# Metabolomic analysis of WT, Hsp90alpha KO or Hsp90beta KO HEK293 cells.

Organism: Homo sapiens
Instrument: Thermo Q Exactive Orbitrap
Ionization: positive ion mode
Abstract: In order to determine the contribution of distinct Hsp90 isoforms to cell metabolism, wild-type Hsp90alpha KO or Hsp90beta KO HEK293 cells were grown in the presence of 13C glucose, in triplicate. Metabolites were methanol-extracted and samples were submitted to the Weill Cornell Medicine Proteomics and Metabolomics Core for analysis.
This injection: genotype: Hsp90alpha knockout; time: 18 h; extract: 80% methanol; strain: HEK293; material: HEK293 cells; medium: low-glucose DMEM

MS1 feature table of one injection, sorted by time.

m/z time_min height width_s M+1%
125.096 20.10 7.8e4 5 -
155.081 20.10 7.8e4 5 -
214.987 20.10 7.4e4 9 -
181.108 20.10 7.2e4 7 -
169.097 20.10 7.1e4 4 -
171.113 20.10 6.8e4 4 -
220.119 20.10 6.6e4 7 -
172.071 20.10 6.6e4 13 -
150.066 20.10 6.5e4 9 -
157.097 20.10 6.4e4 5 -
203.112 20.10 6.0e4 7 -
169.085 20.10 5.7e4 8 -
184.108 20.10 5.6e4 8 -
182.092 20.10 5.5e4 5 -
196.004 20.10 5.4e4 5 -
141.102 20.10 5.4e4 5 -
308.091 20.10 5.3e4 7 -
177.113 20.10 5.2e4 7 -
176.093 20.10 4.8e4 5 -
164.093 20.10 4.6e4 7 -
214.089 20.10 4.5e4 7 -
155.106 20.10 4.5e4 18 -
185.140 20.10 4.4e4 5 -
192.124 20.10 4.1e4 12 -
162.076 20.10 4.1e4 14 -
183.076 20.10 4.1e4 7 -
171.101 20.10 4.0e4 5 -
159.157 20.10 3.9e4 7 -
169.061 20.10 3.5e4 13 -
183.088 20.10 3.5e4 5 -
180.077 20.10 3.2e4 17 -
172.060 20.10 3.2e4 5 -
199.071 20.10 3.0e4 11 -
187.107 20.10 2.9e4 9 -
154.086 20.10 2.8e4 16 -
84.044 20.12 4.0e5 7 -
88.076 20.12 3.6e5 7 -
153.077 20.12 3.4e5 5 -
152.106 20.12 3.2e5 7 -
136.062 20.12 3.2e5 5 10
